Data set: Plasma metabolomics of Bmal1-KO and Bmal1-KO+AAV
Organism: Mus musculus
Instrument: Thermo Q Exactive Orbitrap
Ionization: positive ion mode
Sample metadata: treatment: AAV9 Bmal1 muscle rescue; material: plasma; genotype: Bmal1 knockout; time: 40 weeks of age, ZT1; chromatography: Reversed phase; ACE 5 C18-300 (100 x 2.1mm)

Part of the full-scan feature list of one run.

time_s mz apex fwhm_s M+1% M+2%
42 208.883 6.3e5 2 - -
42 562.797 5.6e5 2 - -
42 630.784 5.5e5 2 - -
42 292.844 4.5e5 1 - -
42 698.771 3.9e5 2 13 41
42 834.745 3.8e5 2 23 -
42 902.732 2.4e5 2 - -
42 278.868 2.2e5 2 - -
42 970.720 1.5e5 1 - -
42 83.022 4.3e5 5 - -
42 776.792 2.2e5 1 - -
42 876.729 1.6e5 1 - -
42 860.755 1.5e5 1 56 -
42 262.895 1.4e5 2 - -
42 604.780 4.8e5 1 - -
42 572.832 4.7e5 1 - -
42 724.780 4.4e5 1 - -
42 656.793 4.1e5 1 - -
42 672.768 4.1e5 1 - -
42 640.819 4.0e5 1 15 -
42 740.755 3.5e5 1 - -
42 126.921 3.1e5 3 - -
42 590.803 2.9e5 1 - -
42 708.806 2.8e5 1 - -
42 808.743 2.8e5 1 - -
42 792.767 2.7e5 1 32 -
42 658.791 2.7e5 1 - -
42 714.750 2.7e5 1 - -
42 756.731 2.2e5 1 - -
42 782.734 1.8e5 2 - -
42 556.858 1.8e5 1 - -
42 850.720 1.8e5 1 - -
42 180.903 1.4e5 2 - -
42 624.845 1.2e5 1 - -
42 386.841 9.6e5 1 - -
42 520.819 8.9e5 1 - -
42 352.896 8.2e5 1 - -
42 454.829 8.1e5 1 - -
42 402.816 6.9e5 1 - -
42 504.845 6.6e5 1 - -
42 470.804 6.3e5 1 - -
42 536.793 6.0e5 1 - -
42 420.883 5.6e5 1 - -
42 588.806 5.5e5 1 - -
42 438.855 5.4e5 1 - -
42 522.816 4.5e5 1 - -
42 395.079 4.3e5 5 - -
42 578.776 3.7e5 1 - -
42 284.909 3.6e5 1 - -
42 496.809 3.3e5 2 - -
42 538.791 3.2e5 1 - -
42 506.843 3.0e5 1 - -
42 606.778 2.8e5 1 - -
42 354.893 2.8e5 1 - -
42 662.738 2.7e5 1 - -
42 488.871 2.6e5 1 - -
42 690.740 2.5e5 1 - -
42 648.761 2.5e5 1 - -
42 554.768 2.5e5 1 - -
42 730.727 2.5e5 1 - -
42 620.755 2.4e5 1 - -
42 646.761 2.3e5 1 - -
42 622.755 2.2e5 1 - -
42 564.796 2.2e5 2 - -
42 706.717 2.1e5 1 - -
42 422.880 2.0e5 1 - -
42 704.719 1.8e5 1 - -
42 632.782 1.8e5 2 - -
42 798.711 1.7e5 1 - -
42 283.951 1.5e5 1 - -
43 300.883 1.1e6 1 - -
43 442.803 1.1e6 1 - -
43 426.828 9.7e5 1 - -
43 444.800 9.2e5 1 - -
43 458.776 9.2e5 1 - -
43 252.865 8.0e5 2 - -
43 510.789 5.6e5 1 - -
43 484.782 5.4e5 1 - -
43 332.830 5.2e5 2 - -
43 318.854 5.0e5 1 - -
43 526.764 4.1e5 1 - -
43 302.880 4.1e5 1 - -
43 512.787 4.0e5 1 - -
43 528.762 3.7e5 1 - -
43 280.817 3.6e5 2 - -
43 486.781 3.4e5 1 - -
43 570.745 3.4e5 1 - -
43 594.750 3.3e5 1 - -
43 552.770 3.1e5 1 - -
43 654.706 2.9e5 1 - -
43 580.774 2.7e5 1 - -
43 586.719 2.6e5 1 - -
43 568.746 2.6e5 1 - -
43 334.828 2.4e5 2 - -
43 584.721 2.4e5 1 - -
43 612.724 2.4e5 1 - -
43 670.682 2.3e5 1 - -
43 610.726 2.3e5 1 - -
43 638.732 2.2e5 1 - -
43 728.640 2.1e5 1 - -
43 636.733 2.0e5 1 - -
43 712.664 1.8e5 1 - -
43 770.621 1.5e5 1 - -
43 404.814 1.4e5 1 - -
43 488.778 1.2e5 1 - -
43 376.813 9.2e5 1 - -
43 358.841 8.5e5 1 - -
43 390.789 8.0e5 2 - -
43 392.787 7.0e5 2 - -
43 460.774 6.9e5 1 - -
43 360.838 6.8e5 1 - -
43 292.852 6.1e5 2 - -
43 418.796 5.8e5 1 - -
43 416.797 5.8e5 1 - -
43 148.935 5.2e5 2 - -
43 476.750 4.2e5 1 - -
43 502.758 4.0e5 1 - -
43 474.752 3.9e5 2 - -
43 518.733 3.8e5 1 - -
43 500.760 3.7e5 1 - -
43 236.891 3.6e5 1 - -
43 516.735 3.4e5 1 - -
43 199.990 3.0e5 4 - -
43 544.738 2.4e5 1 - -
43 542.740 2.4e5 1 - -
43 602.695 2.2e5 1 - -
43 420.793 2.1e5 1 - -
43 644.677 1.9e5 1 - -
43 150.932 1.8e5 2 - -
43 520.730 1.8e5 1 - -
43 660.653 1.7e5 1 - -
43 628.702 1.7e5 1 - -
43 676.628 1.7e5 1 - -
43 504.755 1.6e5 1 - -
43 562.712 1.6e5 2 - -
43 686.658 1.6e5 1 - -
43 558.718 1.6e5 1 - -
43 600.696 1.4e5 1 - -
43 306.828 1.1e6 2 - -
43 434.771 9.9e5 1 - -
43 308.825 9.2e5 2 - -
43 208.891 8.7e5 2 - -
43 450.745 8.6e5 2 - -
43 432.774 8.3e5 2 - -
43 290.855 8.0e5 1 - -
43 448.748 7.4e5 2 - -
43 350.810 5.2e5 2 - -
43 492.729 4.5e5 2 - -
43 452.742 4.5e5 2 - -
43 348.813 4.5e5 2 - -
43 464.723 4.3e5 2 - -
43 436.768 4.1e5 2 - -
43 211.191 3.6e5 3 - -
43 576.691 3.0e5 1 - -
43 534.708 3.0e5 2 - -
43 490.731 3.0e5 2 - -
43 560.715 2.9e5 1 - -
43 634.647 2.7e5 1 - -
43 592.666 2.7e5 1 - -
43 494.726 2.3e5 1 - -
43 532.710 2.1e5 2 - -
43 574.693 1.9e5 1 - -
43 618.672 1.9e5 1 - -
43 718.609 1.7e5 1 - -
43 536.705 1.7e5 1 - -
43 590.668 1.7e5 1 - -
43 578.688 1.6e5 1 - -
43 620.670 1.6e5 1 - -
43 636.646 1.6e5 1 - -
43 750.560 1.4e5 1 - -
43 616.672 1.3e5 1 - -
43 694.601 1.3e5 1 - -
43 632.650 1.3e5 1 - -
43 658.654 1.2e5 1 - -
43 210.888 1.2e5 1 - -
43 734.588 1.1e5 1 - -
43 366.784 9.0e5 2 - -
43 424.742 8.9e5 2 - -
43 364.787 8.3e5 2 - -
43 466.720 6.6e5 2 - -
43 408.764 5.9e5 2 - -
43 426.740 5.5e5 2 - -
43 406.766 5.0e5 2 - -
43 508.704 4.9e5 2 - -
43 384.755 4.5e5 2 - -
43 524.678 3.7e5 2 - -
43 368.781 3.6e5 2 - -
43 510.701 3.1e5 2 - -
43 506.706 3.0e5 2 - -
43 566.661 3.0e5 2 - -
43 284.820 3.0e5 2 - -
43 550.686 2.8e5 2 - -
43 568.659 2.6e5 1 - -
43 608.641 2.5e5 1 - -
43 624.618 2.1e5 2 - -
43 594.663 2.0e5 1 - -
43 166.906 2.0e5 2 - -
43 352.807 1.9e5 2 - -
43 552.683 1.8e5 1 - -
43 666.597 1.8e5 2 - -
43 610.640 1.8e5 2 - -
43 652.620 1.7e5 1 - -
43 650.623 1.7e5 2 - -
43 548.687 1.6e5 1 - -
43 564.664 1.6e5 1 - -
43 668.594 1.6e5 1 - -
43 428.735 1.6e5 1 - -
43 710.577 1.4e5 1 - -
43 682.574 1.4e5 1 - -
43 382.758 1.0e6 2 - -
43 280.825 7.8e5 2 - -
43 282.823 7.5e5 2 - -
43 422.745 7.0e5 2 - -
43 322.802 6.0e5 2 - -
43 164.909 5.4e5 2 - -
43 324.799 5.1e5 2 - -
43 482.698 4.3e5 2 - -
43 500.672 3.9e5 2 - -
43 400.730 3.6e5 2 - -
43 468.718 3.2e5 2 - -
43 582.636 3.2e5 2 - -
43 556.633 2.9e5 2 - -
43 193.035 2.8e5 2 - -
43 338.781 2.8e5 2 - -
43 598.611 2.7e5 1 - -
43 584.633 2.6e5 2 - -
43 496.676 2.6e5 2 - -
43 522.681 2.6e5 2 - -
43 526.676 2.5e5 2 - -
43 640.594 2.4e5 2 - -
43 542.653 2.2e5 2 - -
43 270.798 2.1e5 1 - -
43 626.616 2.0e5 2 - -
43 177.061 2.0e5 1 - -
43 642.592 1.9e5 1 - -
43 342.777 1.8e5 2 - -
43 726.551 1.6e5 1 - -
43 538.657 1.5e5 2 - -
43 716.523 1.4e5 1 - -
43 684.572 1.4e5 1 - -
43 800.484 1.3e5 1 - -
43 742.528 1.3e5 1 - -
43 700.546 1.3e5 1 - -
43 724.557 1.3e5 1 - -
43 768.534 1.2e5 1 - -
44 440.716 1.1e6 2 - -
44 380.760 8.2e5 2 - -
44 398.732 7.2e5 2 - -
44 438.719 6.7e5 2 - -
44 356.755 6.6e5 2 - -
44 442.714 6.3e5 2 - -
44 100.917 5.8e5 3 - -
44 414.712 5.8e5 2 - -
44 180.882 5.4e5 3 - -
44 498.674 4.8e5 2 - -
44 354.758 4.6e5 2 - -
44 416.710 4.1e5 2 - -
44 358.752 3.6e5 2 - -
44 484.696 3.2e5 2 - -
44 574.605 2.9e5 2 - -
44 540.654 2.9e5 2 - -
44 480.700 2.8e5 2 - -
44 658.566 2.2e5 1 - -
44 656.569 2.1e5 1 - -
44 444.711 2.0e5 2 - -
44 376.723 1.9e5 1 - -
44 616.586 1.8e5 2 - -
44 502.667 1.7e5 1 - -
44 674.542 1.7e5 1 - -
44 476.661 1.7e5 2 - -
44 418.707 1.6e5 2 - -
44 714.525 1.3e5 1 - -
44 560.625 1.2e5 1 - -
44 360.749 1.2e5 1 - -
44 372.729 9.8e5 2 - -
44 456.690 9.0e5 2 - -
44 430.687 8.8e5 2 - -
44 316.768 7.2e5 2 - -
44 191.076 6.3e5 1 - -
44 300.794 6.1e5 2 - -
44 454.693 5.7e5 2 - -
44 458.688 5.7e5 2 - -
44 396.735 5.3e5 2 - -
44 474.665 4.0e5 2 - -
44 412.715 3.8e5 2 - -
44 340.780 3.6e5 2 - -
44 260.807 3.0e5 2 - -
44 572.606 2.8e5 2 - -
44 600.609 2.5e5 2 - -
44 182.880 2.4e5 2 - -
44 198.854 2.2e5 2 - -
44 558.629 2.1e5 2 - -
44 460.685 2.0e5 2 - -
44 580.639 1.6e5 2 - -
44 758.504 1.3e5 1 - -
44 672.543 1.3e5 1 - -
44 660.563 1.2e5 1 - -
44 596.613 1.2e5 1 - -
44 330.744 8.4e5 2 - -
44 270.788 7.9e5 1 - -
44 370.732 6.2e5 2 - -
44 328.747 6.1e5 2 - -
44 272.786 5.5e5 2 - -
44 472.667 5.1e5 2 - -
44 196.856 4.7e5 2 - -
44 284.001 3.5e5 1 - -
44 151.951 3.4e5 2 - -
44 135.977 2.9e5 2 - -
44 120.003 2.8e5 2 - -
44 79.990 2.6e5 5 - -
44 118.889 2.5e5 2 - -
44 351.988 2.1e5 1 - -
44 299.975 2.1e5 1 - -
44 233.986 1.8e5 1 - -
44 534.619 1.7e5 1 - -
44 274.783 1.6e5 1 - -
44 518.643 1.6e5 1 - -
44 732.497 1.4e5 1 - -
44 634.559 1.3e5 1 - -
44 446.662 8.2e5 2 - -
44 388.703 7.5e5 1 - -
44 432.685 6.6e5 2 - -
44 448.659 6.4e5 2 - -
44 374.726 5.7e5 2 - -
44 390.700 5.0e5 1 - -
44 428.690 4.7e5 2 - -
44 386.706 4.6e5 2 - -
44 488.645 4.5e5 2 - -
44 514.649 4.5e5 2 - -
44 444.664 4.3e5 2 - -
44 332.741 4.3e5 1 - -
44 504.620 4.1e5 2 - -
44 506.618 4.0e5 2 - -
44 516.646 3.7e5 2 - -
44 236.079 3.6e5 2 - -
44 530.624 3.5e5 2 - -
44 470.669 3.1e5 2 - -
44 630.564 2.7e5 2 - -
44 532.622 2.6e5 2 - -
44 588.582 2.5e5 2 - -
44 590.580 2.4e5 1 - -
44 646.539 2.3e5 1 - -
44 460.641 2.3e5 2 - -
44 546.602 2.3e5 2 - -
44 632.562 2.2e5 2 - -
44 648.537 2.1e5 1 - -
44 492.640 2.1e5 2 - -
44 548.599 2.1e5 1 - -
44 622.532 2.1e5 1 - -
44 664.512 2.1e5 1 - -
44 486.647 2.0e5 1 - -
44 392.698 1.9e5 1 - -
44 606.556 1.9e5 1 - -
44 181.961 1.9e5 2 - -
44 614.589 1.8e5 1 - -
44 690.518 1.7e5 1 - -
44 650.534 1.6e5 1 - -
44 662.514 1.5e5 1 - -
44 576.600 1.5e5 1 - -
44 208.972 1.4e5 2 - -
44 518.598 1.3e5 1 - -
44 570.608 1.3e5 1 - -
44 334.740 1.3e5 1 - -
44 177.024 1.2e5 2 - -
44 409.056 9.9e5 5 34 27
44 462.637 4.9e5 1 - -
44 490.642 4.1e5 2 - -
44 450.656 3.8e5 1 - -
44 522.594 3.2e5 2 - -
44 520.597 3.0e5 2 - -
44 250.778 3.0e5 2 - -
44 508.614 2.7e5 1 - -
44 338.687 2.6e5 2 - -
44 580.550 2.6e5 1 - -
44 434.682 2.6e5 2 - -
44 564.575 2.4e5 2 - -
44 192.998 2.3e5 2 - -
44 502.623 2.1e5 1 - -
44 604.557 1.9e5 1 - -
44 654.484 1.9e5 1 - -
44 578.552 1.8e5 2 - -
44 524.589 1.7e5 1 - -
44 640.505 1.6e5 1 - -
44 620.535 1.5e5 1 - -
44 608.553 1.5e5 1 - -
44 566.571 1.5e5 2 - -
44 680.486 1.5e5 1 - -
44 636.509 1.4e5 1 - -
44 550.596 1.4e5 1 - -
44 624.530 1.3e5 1 - -
44 266.752 1.3e5 2 - -
45 262.757 1.0e6 2 - -
45 260.760 8.9e5 2 - -
45 264.755 5.4e5 2 - -
45 464.636 4.5e5 2 - -
45 336.689 4.3e5 2 - -
45 396.645 3.1e5 2 - -
45 468.580 2.6e5 1 - -
45 334.692 2.5e5 2 - -
45 656.482 1.8e5 1 - -
